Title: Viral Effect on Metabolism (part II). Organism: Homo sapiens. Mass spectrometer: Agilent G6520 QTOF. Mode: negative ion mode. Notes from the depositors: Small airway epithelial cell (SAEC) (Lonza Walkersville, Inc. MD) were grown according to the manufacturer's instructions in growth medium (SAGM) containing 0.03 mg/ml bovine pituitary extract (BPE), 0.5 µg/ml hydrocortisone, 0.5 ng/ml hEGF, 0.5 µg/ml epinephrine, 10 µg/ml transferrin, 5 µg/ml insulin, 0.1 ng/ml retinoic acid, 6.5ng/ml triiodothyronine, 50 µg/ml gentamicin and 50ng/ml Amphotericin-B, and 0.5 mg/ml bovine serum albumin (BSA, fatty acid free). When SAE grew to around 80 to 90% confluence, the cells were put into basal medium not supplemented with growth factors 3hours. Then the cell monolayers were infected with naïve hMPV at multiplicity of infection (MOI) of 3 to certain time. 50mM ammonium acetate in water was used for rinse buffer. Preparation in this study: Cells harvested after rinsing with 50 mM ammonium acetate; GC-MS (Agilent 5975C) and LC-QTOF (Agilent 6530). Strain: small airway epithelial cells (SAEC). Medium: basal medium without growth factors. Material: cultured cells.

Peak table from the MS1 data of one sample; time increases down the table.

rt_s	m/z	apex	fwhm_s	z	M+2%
921	365.237	1.2e3	11	-	-
921	432.268	9.8e2	10	-	-
922	313.052	2.6e3	14	1	-
922	463.283	1.5e3	11	-	-
922	245.111	1.1e3	7	-	-
923	275.105	1.3e3	32	-	-
924	230.991	1.1e3	20	-	-
924	203.069	1.1e3	11	-	-
925	96.971	1.6e3	10	-	-
925	272.151	1.4e3	14	-	-
925	209.068	1.4e3	65	-	-
925	330.981	1.0e3	31	-	-
926	128.036	2.4e3	9	-	-
926	170.046	1.5e3	9	-	-
926	120.982	1.5e3	10	-	-
926	263.040	1.4e3	22	-	-
927	218.067	3.6e3	10	1	-
927	144.067	2.6e3	10	-	-
927	78.960	1.9e3	9	-	-
927	173.042	1.3e3	13	-	-
927	120.980	1.1e3	10	-	-
927	146.046	1.0e3	11	-	-
928	247.986	1.9e3	10	-	-
928	211.054	1.4e3	10	-	-
928	325.173	1.3e3	19	-	-
929	238.978	3.2e3	17	-	-
929	130.052	2.6e3	9	-	-
929	194.939	1.7e3	47	-	-
929	192.018	1.1e3	9	-	-
930	173.958	1.7e3	73	-	-
930	191.056	1.2e3	12	-	-
930	327.015	1.1e3	5	-	-
930	145.056	9.7e2	11	-	-
931	210.915	1.5e3	38	-	-
931	272.086	1.2e3	25	-	-
931	391.248	1.1e3	44	-	-
931	381.102	1.0e3	8	-	-
931	188.901	1.0e3	7	-	-
932	130.993	2.5e3	20	-	-
932	174.959	1.4e3	7	-	-
932	156.947	1.4e3	20	-	-
932	280.985	1.2e3	15	-	-
932	326.849	1.1e3	21	-	-
933	233.046	3.4e3	288	1	-
933	651.095	1.1e3	10	-	-
934	187.098	2.2e3	10	-	-
934	635.121	1.5e3	11	-	-
935	300.049	2.0e3	16	-	-
935	344.030	1.9e3	26	-	-
935	614.141	1.6e3	7	-	-
936	260.880	1.0e3	22	-	-
937	117.018	3.4e3	9	-	-
937	136.983	1.4e3	13	-	-
938	152.046	3.0e3	10	-	-
938	365.234	1.2e3	19	-	-
938	176.981	1.2e3	15	-	-
938	364.236	1.1e3	26	-	-
939	236.988	2.7e3	10	-	-
939	449.290	2.2e3	69	-	-
939	192.952	1.0e3	11	-	-
940	68.051	2.7e3	10	-	-
940	212.000	1.8e3	10	-	-
940	168.011	1.1e3	9	-	-
941	190.017	2.8e3	11	-	-
941	536.067	1.2e3	11	-	-
941	227.972	1.2e3	9	-	-
943	173.956	1.5e3	7	-	-
944	378.097	1.3e3	14	-	-
944	329.034	1.1e3	8	-	-
945	666.011	2.7e3	13	1	-
945	476.337	1.6e3	22	-	-
946	302.534	3.0e3	9	-	-
946	463.288	1.0e3	15	-	-
946	687.994	1.0e3	12	-	-
947	247.055	2.6e3	25	-	-
947	650.037	2.4e3	11	1	-
947	563.067	1.9e3	7	-	-
947	494.045	1.2e3	10	-	-
947	209.069	1.1e3	27	-	-
948	232.927	2.2e3	5	-	-
948	192.986	1.1e3	9	-	-
948	681.984	1.1e3	10	-	-
949	230.997	1.3e3	28	-	-
949	172.003	1.2e3	10	-	-
950	237.091	1.4e3	42	-	-
950	174.956	1.4e3	18	-	-
951	307.077	2.3e3	17	-	-
951	162.968	1.1e3	12	-	-
951	287.028	1.1e3	12	-	-
952	171.064	1.8e3	12	-	-
952	209.958	9.8e2	8	-	-
953	319.043	2.4e3	11	-	-
953	193.983	2.2e3	12	-	-
953	784.148	1.5e3	13	1	-
953	308.073	1.2e3	17	-	-
954	624.984	2.8e3	13	1	18
954	78.959	2.0e3	12	-	-
954	531.094	1.7e3	9	-	-
954	525.071	1.6e3	8	-	-
954	646.967	1.1e3	12	-	-
